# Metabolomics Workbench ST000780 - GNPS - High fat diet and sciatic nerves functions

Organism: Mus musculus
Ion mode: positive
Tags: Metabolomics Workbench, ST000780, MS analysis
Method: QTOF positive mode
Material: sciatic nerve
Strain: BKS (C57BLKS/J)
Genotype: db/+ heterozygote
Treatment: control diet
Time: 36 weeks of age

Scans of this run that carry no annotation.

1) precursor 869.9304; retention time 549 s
866.6546=1000
844.6769=670
184.0730=621
867.6624=244
845.6766=180
807.5793=98
835.6097=91
851.7443=73
683.5945=63
810.6014=62
711.6304=60
686.6145=43
689.6465=41
865.7092=39
836.6163=38
847.6891=34

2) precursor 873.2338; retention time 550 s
184.0734=1000
185.0759=96
125.0004=73
869.9014=51
870.9052=45
86.0982=32

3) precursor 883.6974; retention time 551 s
872.7054=1000
883.6952=140
835.6121=135
184.0734=124
711.6211=84
873.7087=61

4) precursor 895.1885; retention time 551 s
835.6135=1000
711.6220=799
836.6169=423
712.6262=274
689.6399=262
895.1899=247
873.7087=127
146.9815=110
872.7031=87
184.0733=80
690.6424=68
874.7148=53

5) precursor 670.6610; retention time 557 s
635.5937=1000
369.3361=155
341.3050=143

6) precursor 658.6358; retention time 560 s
640.6253=1000
658.6409=288
360.3490=140

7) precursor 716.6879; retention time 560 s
716.6826=1000
59.0630=295
397.3696=132
661.6169=123
339.2867=115
601.5149=73
575.4939=54
575.5531=39
575.5273=33
378.2752=32
184.0736=25
575.5076=19
714.4138=16
392.2959=16
661.6559=16
409.3256=12
384.9994=12
378.2942=12
265.2601=10

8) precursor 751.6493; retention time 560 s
751.6476=1000
59.0632=141
708.4939=92
691.5523=86
351.2493=47
708.5229=42
480.4101=41
603.5365=33
575.4946=32
437.3634=27
610.4943=26
575.4811=26
361.2695=25
164.0117=24
341.3239=20
576.5090=19
465.4062=17
379.2940=16
749.2482=15
716.6431=14
707.5367=14
610.5327=13
265.2532=13
578.5084=13
379.2816=10
437.3818=8
580.5316=6
547.4739=6
471.3859=6
362.2828=5

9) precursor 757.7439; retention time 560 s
757.7438=1000
100.1131=314
739.6246=182
675.5814=161
338.2439=96
184.0754=83
340.3025=55
697.5915=43
739.5858=41
675.6202=31
577.5690=25
83.0871=25
740.6284=24
339.3100=16
264.2773=15
265.2728=10

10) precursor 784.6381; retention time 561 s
784.6431=1000
766.6501=412
604.5948=209
590.4512=178
184.0733=153
702.6001=125
264.2679=118
504.3490=108
725.4907=69
622.6115=68
395.3491=57
696.5822=52
586.5962=51
643.6021=49
689.6357=48
724.5516=39
337.2343=39
321.2104=36
604.6260=31
390.2849=29
390.2670=26
767.6909=25
586.6213=24
702.6238=24
393.3432=22
340.3585=20
600.4589=13
574.5859=13

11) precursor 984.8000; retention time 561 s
984.8036=1000
523.4703=142
427.3049=132
313.2744=89
549.4862=64
285.2420=62
872.7097=56
401.2879=39
584.5568=36
409.2959=31
949.8036=28
399.2782=23
265.2534=22
566.5489=21
373.2721=20
790.6229=19
311.2581=18
391.2855=16
926.7469=16
541.4898=16
551.5029=15
612.5941=15
383.2769=15
967.8300=13
926.7076=12
239.2374=12
339.2897=10
966.8160=10
184.0757=9
594.5818=9
355.2646=8
521.4531=7
789.6096=7
885.7013=7
790.5931=6
429.3243=6

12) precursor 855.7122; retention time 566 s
855.7107=1000
838.6663=153
837.6739=105
816.6639=88
184.0737=79
815.6925=50
59.0631=39
582.4796=22
844.6718=19
835.6187=18
778.6163=16
552.5087=15
836.6694=14
779.6047=13
796.5997=12
711.6227=11
581.4773=8
836.6127=8
550.4899=8
714.6527=7
813.6680=7
654.6016=7
654.6302=7
551.4962=6
814.6974=6
481.3426=6
675.6569=5

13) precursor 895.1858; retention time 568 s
835.6159=1000
711.6233=754
836.6177=465
895.1923=359
712.6243=327
689.6400=260
577.5074=133
859.7610=123
146.9821=116
576.5054=103
690.6443=89
605.5382=82
603.5298=75
604.5386=71
184.0735=50
873.7098=45
578.5217=43
877.7749=37
602.5237=36
575.4977=35

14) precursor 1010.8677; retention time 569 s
992.8447=1000
592.5636=147
574.5516=141
549.4860=140
313.2735=97
311.2581=57
264.2685=50
816.6446=35
427.3034=34

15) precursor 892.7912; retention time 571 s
892.7844=1000
575.5018=966
857.7543=850
603.5315=704
601.5171=554
577.5148=484
875.7577=257
593.5063=112
833.5989=85
592.5004=70
573.4830=64
619.5226=62
709.6032=57
839.7450=52
605.5406=39
621.5338=36

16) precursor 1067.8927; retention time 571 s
873.7083=1000
872.7051=137
184.0734=61
1050.8812=30

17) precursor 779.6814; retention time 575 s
779.6821=1000
59.0627=151
744.6216=135
493.4276=44
519.4387=28
575.5024=23
474.3328=23
762.6348=22
221.0474=22
521.4587=21
547.4791=16
726.6036=14
222.0515=12
552.5047=12
473.3245=11
578.5071=10
389.3064=10
719.5931=8
726.5793=8
576.5031=7
714.5746=7
491.3967=7
638.5262=7
462.2960=7
547.4573=6
492.3367=6
465.4023=6
777.1608=6
193.0180=6
467.4119=5

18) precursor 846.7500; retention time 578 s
184.0732=1000
661.6086=986
100.1132=310
788.6084=309
185.0762=144
186.0784=52
811.6925=46

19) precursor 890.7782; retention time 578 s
890.7719=1000
591.4954=498
617.5107=377
873.7464=224
577.5154=188
603.5320=132
575.4993=127
619.5237=91
886.7133=72
872.7037=60
593.5109=42
184.0733=28
573.4858=20
855.7433=20
589.4818=19
601.5132=17

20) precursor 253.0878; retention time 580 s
195.0370=1000
116.9687=688
59.0634=412
253.0903=78
134.9792=51
114.9526=35

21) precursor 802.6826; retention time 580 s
802.6840=1000
601.5151=246
784.7531=144
661.6102=106
575.5027=103
505.4244=87
503.4083=77
573.4836=74
687.6258=63
531.4413=63
184.0731=47
264.2703=36
785.6631=35
547.4681=31
561.4907=28
502.4997=27
545.4556=27
535.4667=23
529.4182=23
517.4229=21
366.3713=20
622.6089=19
587.4966=18
507.4438=17
339.2915=17
640.6123=17
533.4567=16
543.4412=15
587.5233=14
549.4805=13
603.5309=13
559.4639=11
785.6006=11
784.6385=10
767.6780=9
557.4507=8

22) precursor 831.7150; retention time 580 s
831.7121=1000
59.0635=222
690.6434=101
184.0727=19
829.0533=13
689.6453=7

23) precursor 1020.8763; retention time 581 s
1002.8630=1000
1020.8729=439
576.5702=144
264.2690=73
558.5573=59

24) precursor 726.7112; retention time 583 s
691.6486=1000
426.4021=283
427.4059=221
340.2932=216
339.2895=147
425.3982=116
341.2963=114
709.6598=69
690.6464=38

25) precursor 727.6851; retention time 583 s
692.6498=1000
727.6837=556
427.4035=200
340.2928=191
426.4001=184
341.2957=168
428.4069=142
339.2886=86
691.6496=72
342.2977=55
710.6673=55
425.3979=54

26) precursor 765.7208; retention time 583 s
578.5199=1000
492.4106=764
550.4879=598
466.3958=383
494.4268=339
465.3941=326
491.4083=322
576.5039=260
577.5155=251
549.4844=236
520.4403=223
493.4214=199
522.4578=177
59.0627=159
468.4124=141
524.4745=110
519.4400=105
548.4731=99
467.4111=74
575.5070=71
604.5340=65
547.4637=53
660.5893=34
313.2745=33

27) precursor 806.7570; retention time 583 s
100.1122=1000
691.6494=474
535.4620=457
184.0728=370
746.6044=354
575.4890=259
509.4472=256
59.0634=250
534.4523=237
508.4536=204
789.7125=180
562.4818=156
574.4938=138
534.4730=136
321.2101=135
603.5201=124
549.4755=115
521.4500=114
561.5046=101
753.6489=85
506.4176=83
563.4824=83
560.4968=83
563.5074=78
771.6405=75
551.4785=73
547.4718=73
533.4360=72
519.4382=71
407.3213=70
789.6686=70
83.0871=64
507.4267=61
533.4605=58
575.5140=56

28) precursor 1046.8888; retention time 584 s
1046.8877=1000
1028.8788=870
602.5840=105
630.6143=61
264.2682=55
628.5986=33
612.6049=26

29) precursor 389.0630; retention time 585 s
195.0362=1000
116.9686=284
371.0536=183
389.0648=59
134.9788=45

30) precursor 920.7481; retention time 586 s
920.7538=1000
603.5316=325
885.7833=115
575.5004=103
605.5423=90
621.5312=85
620.5278=81
601.5150=60
903.7960=52
604.5336=40
491.3692=37
764.6332=35
467.3713=35
735.6293=29
577.5164=26
631.5648=22
763.6235=22
775.6658=20
737.6538=19
757.6321=18
465.3597=17
720.6066=16
574.4984=15
651.5427=15
619.5237=15
493.3804=14
861.6215=14
477.3904=14
774.6542=13
573.4817=12
501.3907=12
871.7382=10
184.0738=10
503.4039=10
262.2304=10

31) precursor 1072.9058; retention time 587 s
1072.9033=1000
1054.8960=849
628.6002=156
630.6158=64
264.2688=46
624.6276=36
610.5875=36
646.6086=32

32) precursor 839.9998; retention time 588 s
184.0718=1000
821.6971=816
566.4602=781
822.7761=651
659.6324=583
573.4774=423
780.6255=423
656.6428=420
552.5021=415
656.5688=388
792.5581=355
656.6110=323
762.4893=314
789.6048=284
762.5045=279
780.5512=211
780.6005=211
774.5654=211
762.5383=209
699.5469=133
654.5566=129
239.9697=117
533.4779=117
507.4262=114
86.0960=94
264.2642=82
804.7327=72
774.5104=70
627.0013=63
565.4904=60
493.4136=56
479.4103=55
146.9836=46

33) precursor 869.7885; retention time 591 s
598.4881=1000
852.7097=991
574.4875=943
572.4727=906
573.4849=644
571.4698=612
597.4857=612
600.5042=231
834.7015=177
599.5013=107
261.2216=103
570.4578=73
866.9435=72
262.2249=50
337.2737=45
263.2367=42
569.4546=40
602.5197=40
317.2477=38
311.2581=38
576.5048=37

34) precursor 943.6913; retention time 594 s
195.0361=1000
943.6909=935
883.6757=102
844.6747=100
116.9666=64
926.7626=54
884.6958=47
143.1185=35
616.4978=30

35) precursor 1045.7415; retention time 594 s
195.0355=1000
1045.7356=737
1042.4755=62
116.9677=48
851.6959=39
900.7301=34
818.6990=32
923.7551=31

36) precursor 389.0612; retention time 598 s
195.0365=1000
116.9688=286
371.0534=176
389.0640=57
134.9790=42

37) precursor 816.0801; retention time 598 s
184.0732=1000
549.4951=50
797.6955=50
185.0763=42
125.0028=33

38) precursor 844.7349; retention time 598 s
573.4789=1000
547.4642=855
827.7005=574
844.7243=439
545.4501=358
601.5120=343
599.4969=287
263.2358=132
809.6928=120
311.2571=114
575.0511=104
575.4910=102
237.2205=86
549.4879=83
575.2380=81
842.0250=74
574.4907=72
575.4176=71
571.4669=65
574.8481=65
337.2720=48
549.0002=45
245.2257=43
571.6545=43
219.2103=34
574.5159=31
319.2621=30

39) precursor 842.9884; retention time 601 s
575.5001=1000
184.0730=362
571.4669=229
825.6907=167
569.4517=150
577.5150=149
543.4379=132
573.4887=130
545.4542=98
547.4749=76
599.5046=54
233.1914=51
549.4788=48
603.5270=40
601.5036=31
545.4781=30

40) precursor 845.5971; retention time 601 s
574.4841=1000
573.4814=890
548.4687=722
547.4663=632
828.7070=561
600.5020=394
572.4714=323
546.4562=323
550.4871=313
602.5181=250
576.5009=215
545.4531=214
549.4827=206
599.4996=200
571.4686=182
575.4983=124
810.6986=123
601.5151=108
263.2366=68
843.0227=63
311.2566=55
237.2208=54
261.2208=47
264.2392=31
312.2603=30
